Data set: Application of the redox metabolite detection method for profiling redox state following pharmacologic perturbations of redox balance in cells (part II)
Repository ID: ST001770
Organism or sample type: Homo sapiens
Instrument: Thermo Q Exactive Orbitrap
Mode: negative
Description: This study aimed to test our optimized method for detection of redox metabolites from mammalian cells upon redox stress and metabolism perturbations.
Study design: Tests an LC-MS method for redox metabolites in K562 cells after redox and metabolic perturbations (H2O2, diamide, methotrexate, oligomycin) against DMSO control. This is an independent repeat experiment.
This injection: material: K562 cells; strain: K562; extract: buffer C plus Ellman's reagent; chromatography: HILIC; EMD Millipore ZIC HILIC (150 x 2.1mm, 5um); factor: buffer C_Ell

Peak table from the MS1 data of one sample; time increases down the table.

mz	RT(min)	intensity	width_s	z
386.034	13.16	1.3e5	13	1
367.053	13.16	7.9e4	26	-
197.997	13.20	1.2e5	11	-
356.027	13.20	1.0e5	14	-
543.969	13.20	5.8e4	11	-
349.042	13.23	9.2e4	20	1
240.054	13.23	9.2e4	12	-
297.883	13.23	7.2e4	35	-
156.943	13.27	1.7e5	63	-
192.920	13.27	9.1e4	28	-
188.940	13.31	1.1e5	55	-
220.900	13.31	8.3e4	20	-
260.893	13.31	7.1e4	22	-
224.916	13.33	1.2e5	25	-
189.004	13.34	5.8e5	15	1
122.968	13.34	1.6e5	52	-
158.944	13.34	1.3e5	35	-
118.952	13.34	1.3e5	63	-
152.927	13.34	8.4e4	35	-
228.932	13.34	7.1e4	21	-
222.915	13.36	7.9e4	24	-
153.067	13.38	2.0e5	31	-
216.929	13.38	1.6e5	65	-
171.067	13.38	7.4e4	146	-
295.886	13.42	9.3e4	40	-
94.993	13.49	2.4e5	24	-
264.952	13.49	1.2e5	139	-
385.017	13.49	7.9e4	20	-
327.032	13.49	5.6e4	25	-
187.966	13.52	1.4e5	15	-
133.014	13.52	1.4e5	102	-
219.067	13.52	9.8e4	26	-
142.999	13.52	7.4e4	22	-
143.976	13.52	6.8e4	13	-
163.025	13.52	6.3e4	78	-
265.057	13.54	2.8e5	22	-
313.186	13.54	1.9e5	21	1
287.039	13.54	1.1e5	18	-
129.019	13.56	5.6e5	13	-
198.004	13.56	4.3e5	61	1
